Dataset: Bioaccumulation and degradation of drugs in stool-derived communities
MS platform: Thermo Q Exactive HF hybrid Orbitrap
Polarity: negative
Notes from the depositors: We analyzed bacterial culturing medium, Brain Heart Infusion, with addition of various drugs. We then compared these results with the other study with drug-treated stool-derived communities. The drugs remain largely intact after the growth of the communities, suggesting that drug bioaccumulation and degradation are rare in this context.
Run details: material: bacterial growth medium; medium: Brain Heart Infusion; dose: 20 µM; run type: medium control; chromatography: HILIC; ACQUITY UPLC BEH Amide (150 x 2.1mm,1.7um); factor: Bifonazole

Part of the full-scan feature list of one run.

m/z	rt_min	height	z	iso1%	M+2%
471.173	1.67	2.7e5	-	-	-
570.242	1.67	2.5e5	-	-	-
100.003	1.67	2.1e5	-	-	-
288.109	1.67	2.0e5	-	-	-
121.297	1.67	1.5e5	-	-	-
468.075	1.67	1.5e5	-	-	-
121.299	1.67	1.4e5	-	-	-
138.055	1.67	1.4e5	-	-	-
182.045	1.67	1.3e5	-	-	-
249.019	1.67	1.3e5	-	-	-
342.987	1.68	1.3e6	1	11	-
110.024	1.68	9.3e5	-	-	-
60.766	1.68	8.6e5	-	-	-
72.268	1.68	5.7e5	-	-	-
208.061	1.68	5.5e5	-	-	-
452.131	1.68	4.6e5	1	22	-
311.050	1.68	4.0e5	-	-	-
152.035	1.68	3.6e5	-	-	-
517.215	1.68	1.7e5	-	-	-
270.146	1.68	1.6e5	-	-	-
200.092	1.68	1.5e5	-	-	-
542.226	1.68	1.5e5	-	-	-
232.028	1.68	1.5e5	-	-	-
319.002	1.68	1.4e5	-	-	-
264.063	1.68	1.4e5	-	-	-
66.143	1.68	1.4e5	-	-	-
327.024	1.68	1.2e6	1	11	-
333.094	1.68	8.0e5	-	-	-
487.132	1.68	3.8e5	-	-	-
388.993	1.68	3.3e5	-	-	-
534.294	1.68	2.2e5	-	-	-
234.956	1.68	2.0e5	-	-	-
360.998	1.68	1.8e5	-	-	-
383.991	1.68	1.7e5	-	-	-
455.252	1.68	1.7e5	-	-	-
184.958	1.68	1.6e5	-	-	-
445.103	1.68	1.6e5	-	-	-
89.263	1.68	1.4e5	-	-	-
347.073	1.69	1.2e6	1	17	-
448.158	1.69	8.4e5	1	28	-
339.065	1.69	7.4e5	-	-	-
60.765	1.69	7.3e5	-	-	-
72.266	1.69	5.6e5	-	-	-
381.061	1.69	3.7e5	-	-	-
405.115	1.69	3.2e5	-	-	-
141.018	1.69	3.2e5	-	-	-
518.225	1.69	2.8e5	-	-	-
404.131	1.69	2.5e5	-	-	-
389.062	1.69	2.4e5	-	-	-
403.077	1.69	2.0e5	-	-	-
117.038	1.69	1.6e5	-	-	-
421.068	1.69	1.5e5	-	-	-
166.050	1.69	1.3e5	-	-	-
89.265	1.69	1.3e5	-	-	-
379.101	1.70	9.7e5	1	16	-
322.105	1.70	7.3e5	-	-	-
118.040	1.70	4.9e5	-	-	-
136.028	1.70	4.8e5	-	-	-
385.089	1.70	4.2e5	-	-	-
92.024	1.70	4.0e5	-	-	-
341.039	1.70	3.1e5	-	-	-
349.127	1.70	2.7e5	-	-	-
371.071	1.70	2.5e5	-	-	-
344.074	1.70	2.4e5	-	-	-
361.089	1.70	2.3e5	-	-	-
504.184	1.70	2.2e5	-	-	-
181.036	1.70	2.1e5	-	-	-
432.127	1.70	1.9e5	-	-	-
153.030	1.70	1.7e5	-	-	-
391.136	1.70	1.7e5	-	-	-
421.092	1.70	1.6e5	-	-	-
472.104	1.70	1.6e5	-	-	-
344.182	1.70	1.6e5	-	-	-
291.083	1.70	1.4e5	-	-	-
435.119	1.71	7.9e5	-	-	-
518.145	1.71	5.5e5	-	-	-
503.200	1.71	4.1e5	-	-	-
135.036	1.71	2.6e5	-	-	-
146.045	1.71	2.2e5	-	-	-
489.184	1.71	2.1e5	-	-	-
302.560	1.71	1.9e5	-	-	-
245.077	1.71	1.3e5	-	-	-
201.088	1.71	7.4e5	-	-	-
135.061	1.71	4.6e5	-	-	-
451.067	1.71	4.6e5	-	-	-
347.111	1.71	3.0e5	-	-	-
163.070	1.71	2.9e5	-	-	-
317.978	1.71	2.7e5	-	-	-
103.003	1.71	2.7e5	-	-	-
493.125	1.71	2.2e5	-	-	-
331.022	1.71	1.9e5	-	-	-
572.258	1.71	1.4e5	-	-	-
191.049	1.72	9.1e5	-	-	-
263.071	1.72	7.1e5	-	-	-
567.196	1.72	5.8e5	-	-	-
262.039	1.72	5.7e5	-	-	-
260.114	1.72	4.6e5	-	-	-
245.114	1.72	4.2e5	-	-	-
141.019	1.72	4.1e5	-	-	-
335.111	1.72	3.9e5	-	-	-
488.179	1.72	3.8e5	-	-	-
273.146	1.72	3.5e5	-	-	-
386.132	1.72	3.4e5	-	-	-
490.195	1.72	3.2e5	-	-	-
305.042	1.72	3.1e5	-	-	-
471.185	1.72	2.7e5	-	-	-
413.168	1.72	1.9e5	-	-	-
131.045	1.72	1.8e5	-	-	-
267.010	1.72	1.8e5	-	-	-
235.082	1.72	1.6e5	-	-	-
363.029	1.72	1.6e5	-	-	-
214.085	1.72	1.5e5	-	-	-
80.964	1.72	1.5e5	-	-	-
292.083	1.72	1.5e5	-	-	-
192.033	1.72	1.5e5	-	-	-
617.229	1.72	1.4e5	-	-	-
310.997	1.72	1.4e5	-	-	-
198.088	1.73	1.4e6	1	11	-
188.002	1.73	1.3e6	-	-	-
148.043	1.73	9.4e5	-	-	-
329.135	1.73	6.6e5	1	15	-
476.179	1.73	6.4e5	1	23	22
155.082	1.73	6.1e5	-	-	-
169.098	1.73	5.6e5	-	-	-
354.106	1.73	4.6e5	-	-	-
167.082	1.73	4.5e5	-	-	-
300.157	1.73	3.5e5	-	-	-
267.060	1.73	3.0e5	-	-	-
402.129	1.73	2.5e5	-	-	-
358.198	1.73	2.4e5	-	-	-
127.050	1.73	2.3e5	-	-	-
475.159	1.73	2.2e5	-	-	-
433.134	1.73	2.0e5	-	-	-
244.130	1.73	1.9e5	-	-	-
281.026	1.73	1.9e5	-	-	-
107.035	1.73	1.8e5	-	-	-
299.016	1.73	1.8e5	-	-	-
513.160	1.73	1.8e5	-	-	-
299.125	1.73	1.7e5	-	-	-
465.072	1.73	1.4e5	-	-	-
298.997	1.73	6.0e5	-	-	-
411.152	1.73	4.3e5	-	-	-
201.033	1.73	2.5e5	-	-	-
204.981	1.73	2.3e5	-	-	-
328.152	1.73	1.9e5	-	-	-
133.023	1.73	1.8e5	-	-	-
116.542	1.73	1.8e5	-	-	-
212.069	1.73	1.6e5	-	-	-
441.199	1.73	1.5e5	-	-	-
238.072	1.73	1.4e5	-	-	-
281.088	1.74	1.3e6	1	12	-
68.995	1.74	1.3e6	-	-	-
78.025	1.74	1.1e6	-	-	-
78.023	1.74	9.7e5	-	-	-
61.987	1.74	8.5e5	-	-	-
458.146	1.74	6.2e5	-	-	-
383.132	1.74	4.4e5	-	-	-
144.991	1.74	4.1e5	-	-	-
399.152	1.74	3.9e5	-	-	-
200.069	1.74	2.5e5	-	-	-
313.032	1.74	1.8e5	-	-	-
310.552	1.74	1.7e5	-	-	-
78.274	1.74	1.5e5	-	-	-
116.544	1.74	1.5e5	-	-	-
78.275	1.74	1.4e5	-	-	-
262.093	1.74	1.4e5	-	-	-
413.025	1.74	1.3e5	-	-	-
541.173	1.75	1.3e6	1	23	-
512.157	1.75	7.9e5	-	-	-
139.051	1.75	4.6e5	-	-	-
136.991	1.75	4.4e5	-	-	-
474.093	1.75	4.2e5	-	-	-
408.116	1.75	2.8e5	-	-	-
421.135	1.75	2.8e5	-	-	-
373.123	1.75	2.2e5	-	-	-
313.650	1.75	2.1e5	-	-	-
349.076	1.75	1.9e5	-	-	-
595.285	1.75	1.9e5	-	-	-
345.038	1.75	1.5e5	-	-	-
323.014	1.75	1.5e5	-	-	-
428.204	1.75	1.4e5	-	-	-
321.109	1.75	8.2e5	-	-	-
366.014	1.75	7.6e5	1	12	-
411.225	1.75	5.7e5	-	-	-
526.227	1.75	3.9e5	-	-	-
540.176	1.75	3.4e5	-	-	-
364.067	1.75	2.9e5	-	-	-
350.051	1.75	2.7e5	-	-	-
247.039	1.75	2.0e5	-	-	-
190.072	1.75	1.7e5	-	-	-
291.099	1.76	9.0e5	-	-	-
412.020	1.76	3.1e5	-	-	-
273.109	1.76	3.0e5	-	-	-
211.028	1.76	2.9e5	-	-	-
202.018	1.76	1.9e5	-	-	-
290.034	1.76	1.9e5	-	-	-
263.104	1.76	1.9e5	-	-	-
368.183	1.76	1.7e5	-	-	-
187.018	1.76	1.7e5	-	-	-
398.103	1.76	1.4e5	-	-	-
358.145	1.77	3.9e5	-	-	-
252.088	1.77	2.1e5	-	-	-
175.024	1.77	2.0e5	-	-	-
75.008	1.78	1.4e6	-	-	-
290.115	1.78	6.3e5	1	16	-
362.092	1.78	3.8e5	-	-	-
428.143	1.78	3.1e5	-	-	-
174.023	1.78	1.9e5	-	-	-
161.008	1.78	1.3e5	-	-	-
328.188	1.78	9.1e5	1	20	-
348.178	1.78	4.4e5	1	17	-
405.115	1.78	2.4e5	-	-	-
336.120	1.78	2.2e5	-	-	-
360.178	1.78	2.0e5	-	-	-
378.124	1.78	1.8e5	-	-	-
162.042	1.79	5.1e5	-	-	-
356.122	1.79	4.3e5	-	-	-
318.044	1.79	1.7e5	-	-	-
453.211	1.79	1.4e5	-	-	-
319.078	1.80	8.3e5	1	18	-
204.051	1.80	2.5e5	-	-	-
338.110	1.80	1.8e5	-	-	-
114.019	1.80	1.7e5	-	-	-
158.056	1.80	1.5e5	-	-	-
250.057	1.81	2.5e5	-	-	-
282.156	1.81	1.3e5	-	-	-
146.938	1.81	1.2e6	-	-	-
186.113	1.81	9.2e5	1	9	-
165.078	1.81	5.5e5	-	-	-
309.101	1.81	2.6e5	-	-	-
280.068	1.81	2.6e5	-	-	-
294.028	1.81	2.2e5	-	-	-
224.114	1.82	6.8e5	1	8	-
87.008	1.82	5.0e5	-	-	-
102.948	1.82	2.1e5	-	-	-
312.167	1.82	2.1e5	-	-	-
350.143	1.82	2.0e5	-	-	-
184.074	1.82	2.0e5	-	-	-
262.091	1.82	1.6e5	-	-	-
330.078	1.82	1.4e5	-	-	-
211.083	1.82	1.3e5	-	-	-
143.045	1.83	1.2e6	1	5	-
241.083	1.83	5.8e5	-	-	-
254.125	1.83	3.0e5	-	-	-
263.088	1.83	1.5e5	-	-	-
245.078	1.83	5.2e5	1	10	-
197.056	1.83	1.8e5	-	-	-
169.061	1.83	1.8e5	-	-	-
142.995	1.83	1.5e5	-	-	-
425.241	1.84	1.1e6	1	24	-
184.061	1.84	8.2e5	1	8	-
313.114	1.84	3.9e5	-	-	-
174.933	1.84	2.6e5	-	-	-
745.358	1.85	8.3e5	1	41	-
255.072	1.85	6.1e5	1	12	-
99.044	1.85	4.0e5	-	-	-
261.088	1.85	2.4e5	-	-	-
298.055	1.85	1.7e5	-	-	-
101.004	1.85	1.4e5	-	-	-
467.251	1.85	1.3e5	-	-	-
215.049	1.86	3.2e5	-	-	-
275.039	1.86	2.9e5	-	-	-
485.262	1.86	1.6e5	-	-	-
209.104	1.86	1.8e5	-	-	-
200.056	1.87	2.9e5	-	-	-
229.119	1.88	5.1e5	1	13	20
87.008	1.88	4.3e5	-	-	-
338.100	1.88	2.1e5	-	-	-
455.167	1.88	1.5e5	-	-	-
229.065	1.88	1.5e5	-	-	-
249.055	1.88	1.4e5	-	-	-
600.251	1.88	1.4e6	1	35	-
191.001	1.88	1.0e6	1	6	-
426.150	1.88	5.1e5	-	-	-
551.216	1.88	4.8e5	-	-	-
209.049	1.88	4.3e5	-	-	-
519.210	1.88	3.7e5	1	38	-
348.133	1.88	3.5e5	1	25	46
375.152	1.88	3.4e5	-	-	-
152.002	1.88	2.0e5	-	-	-
376.225	1.88	1.9e5	-	-	-
567.209	1.88	1.4e5	-	-	-
356.256	1.89	1.3e6	1	18	-
231.044	1.89	9.8e5	-	-	-
124.062	1.89	7.9e5	-	-	-
164.057	1.89	6.5e5	-	-	-
389.097	1.89	5.9e5	1	17	-
389.157	1.89	5.6e5	1	20	-
588.269	1.89	5.3e5	1	31	-
419.113	1.89	2.0e5	-	-	-
303.120	1.89	1.6e5	-	-	-
514.198	1.89	1.6e5	-	-	-
336.120	1.90	1.2e6	1	18	-
518.226	1.90	5.1e5	1	25	-
441.199	1.90	3.7e5	-	-	-
373.034	1.90	3.4e5	-	-	-
265.065	1.90	1.7e5	-	-	-
370.198	1.90	1.5e5	-	-	-
173.002	1.90	1.3e5	-	-	-
380.169	1.90	1.3e5	-	-	-
175.024	1.91	3.8e5	-	-	-
295.091	1.91	2.4e5	-	-	-
584.367	1.91	2.1e5	-	-	-
323.106	1.91	1.3e5	-	-	-
459.156	1.91	1.3e5	-	-	-
271.145	1.91	4.8e5	-	-	-
427.137	1.91	4.7e5	1	21	-
566.283	1.91	2.6e5	1	45	-
477.197	1.91	2.3e5	-	-	-
325.081	1.91	2.3e5	-	-	-
416.204	1.91	2.2e5	-	-	-
214.022	1.91	2.0e5	-	-	-
136.991	1.91	1.9e5	-	-	-
135.970	1.91	1.3e5	-	-	-
303.060	1.92	3.8e5	-	-	-
108.019	1.92	2.5e5	-	-	-
296.956	1.92	2.5e5	-	-	-
505.267	1.92	2.4e5	-	-	-
285.084	1.92	2.3e5	-	-	-
113.803	1.92	2.2e5	-	-	-
82.953	1.92	2.0e5	-	-	-
113.806	1.92	1.9e5	-	-	-
267.010	1.92	1.6e5	-	-	-
555.140	1.92	1.3e5	-	-	-
191.019	1.93	1.5e6	1	8	-
265.019	1.93	1.2e6	-	-	-
361.162	1.93	7.2e5	1	17	-
157.036	1.93	7.1e5	-	-	-
200.092	1.93	7.1e5	-	-	-
152.023	1.93	7.0e5	-	-	-
429.145	1.93	6.3e5	-	-	-
353.068	1.93	5.0e5	-	-	-
429.200	1.93	4.1e5	1	26	-
552.199	1.93	2.8e5	-	-	-
385.148	1.93	2.2e5	-	-	-
311.065	1.93	2.2e5	-	-	-
404.183	1.93	2.1e5	-	-	-
228.069	1.93	1.9e5	-	-	-
271.111	1.93	1.7e5	-	-	-
313.032	1.93	1.6e5	-	-	-
228.169	1.93	1.5e5	-	-	-
349.013	1.93	1.5e5	-	-	-
352.151	1.93	1.4e5	-	-	-
373.103	1.93	1.4e5	-	-	-
262.120	1.93	1.3e5	-	-	-
302.086	1.93	1.3e5	-	-	-
75.008	1.93	1.4e6	-	-	-
152.986	1.93	1.3e6	-	-	-
263.081	1.93	1.1e6	1	16	37
101.024	1.93	7.1e5	-	-	-
466.148	1.93	6.8e5	-	-	-
472.194	1.93	6.0e5	-	-	-
228.101	1.93	5.9e5	-	-	-
172.097	1.93	5.5e5	-	-	-
174.040	1.93	4.1e5	-	-	-
132.056	1.93	3.9e5	-	-	-
327.029	1.93	3.9e5	-	-	-
363.168	1.93	3.0e5	-	-	-
477.247	1.93	2.5e5	-	-	-
204.070	1.93	2.4e5	-	-	-
167.001	1.93	2.2e5	-	-	-
260.114	1.93	2.2e5	-	-	-
351.094	1.93	1.9e5	-	-	-
112.040	1.93	1.4e5	-	-	-
226.145	1.93	1.4e5	-	-	-
590.226	1.93	1.3e5	-	-	-
201.088	1.94	1.3e6	1	9	-
188.092	1.94	8.0e5	1	11	-
293.115	1.94	5.2e5	-	-	-
629.237	1.94	4.2e5	1	42	-
425.205	1.94	3.8e5	-	-	-
386.157	1.94	3.1e5	-	-	-
315.081	1.94	2.4e5	-	-	-
209.012	1.94	1.9e5	-	-	-
194.012	1.94	1.9e5	-	-	-
521.225	1.94	1.6e5	-	-	-
180.033	1.94	1.6e5	-	-	-
299.016	1.94	1.5e5	-	-	-
248.080	1.94	1.4e5	-	-	-
103.003	1.94	1.4e5	-	-	-
154.980	1.95	3.3e5	-	-	-
124.040	1.95	2.8e5	-	-	-
390.240	1.95	2.7e5	-	-	-
572.273	1.95	2.0e5	1	44	-
602.321	1.95	1.5e5	-	-	-
72.992	1.95	1.3e5	-	-	-
494.178	1.95	2.5e5	-	-	-
426.236	1.95	1.6e5	-	-	-
186.077	1.95	1.5e5	-	-	-
290.071	1.96	3.3e5	-	-	-
173.071	1.96	2.1e5	-	-	-
252.948	1.96	2.0e5	-	-	-
323.092	1.96	1.6e5	-	-	-
181.098	1.96	1.4e5	-	-	-
311.140	1.97	3.3e5	1	22	-
570.352	1.97	2.3e5	-	-	-
255.072	1.98	9.4e5	1	10	-
185.056	1.98	2.6e5	-	-	-
123.056	1.98	1.6e5	-	-	-
163.061	1.98	1.4e5	-	-	-
